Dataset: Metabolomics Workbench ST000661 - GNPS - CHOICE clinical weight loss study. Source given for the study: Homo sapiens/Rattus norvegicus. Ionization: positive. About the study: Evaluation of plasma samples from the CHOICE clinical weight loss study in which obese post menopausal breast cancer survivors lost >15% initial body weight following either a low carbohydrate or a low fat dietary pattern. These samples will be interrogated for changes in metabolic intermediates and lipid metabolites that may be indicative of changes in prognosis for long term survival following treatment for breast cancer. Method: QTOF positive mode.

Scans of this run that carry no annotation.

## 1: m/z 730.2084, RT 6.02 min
above 40% of base peak	184.074
below 10%	728.305 712.596 711.587 185.071 125.001 86.101

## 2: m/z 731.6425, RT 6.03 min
above 40% of base peak	184.074
10-40%	186.079 185.077
below 10%	729.260 713.589 125.000

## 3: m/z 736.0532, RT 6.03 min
above 40% of base peak	184.074
10-40%	185.077
below 10%	733.571 550.496 186.079 185.095 124.999

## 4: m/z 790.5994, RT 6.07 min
above 40% of base peak	732.551 184.074
10-40%	649.519
below 10%	550.345 369.365 369.347 185.074 173.133 125.001

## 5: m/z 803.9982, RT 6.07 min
above 40% of base peak	184.074
10-40%	784.576
below 10%	783.566 782.563 221.040 185.083

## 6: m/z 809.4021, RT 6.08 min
above 40% of base peak	184.073
10-40%	806.566 186.078 185.076
below 10%	807.018 806.006 125.000 86.098

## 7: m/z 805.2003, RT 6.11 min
above 40% of base peak	184.073
10-40%	784.593 783.559 621.476
below 10%	785.561 784.556 782.558 759.579 745.530 745.494 621.512 621.494 478.324 124.998

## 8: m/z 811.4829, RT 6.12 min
above 40% of base peak	184.074
10-40%	186.078 185.075
below 10%	809.017 806.569 626.563 125.000

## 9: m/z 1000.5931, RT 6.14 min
above 40% of base peak	806.570
10-40%	1000.602 184.074

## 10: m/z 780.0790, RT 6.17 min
above 40% of base peak	760.575 759.571 758.571 184.073
below 10%	185.076

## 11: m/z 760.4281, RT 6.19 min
above 40% of base peak	184.073
10-40%	185.076
below 10%	758.162 186.077 125.000

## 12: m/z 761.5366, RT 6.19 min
above 40% of base peak	184.073
10-40%	186.077 185.076
below 10%	759.162 187.080 125.001
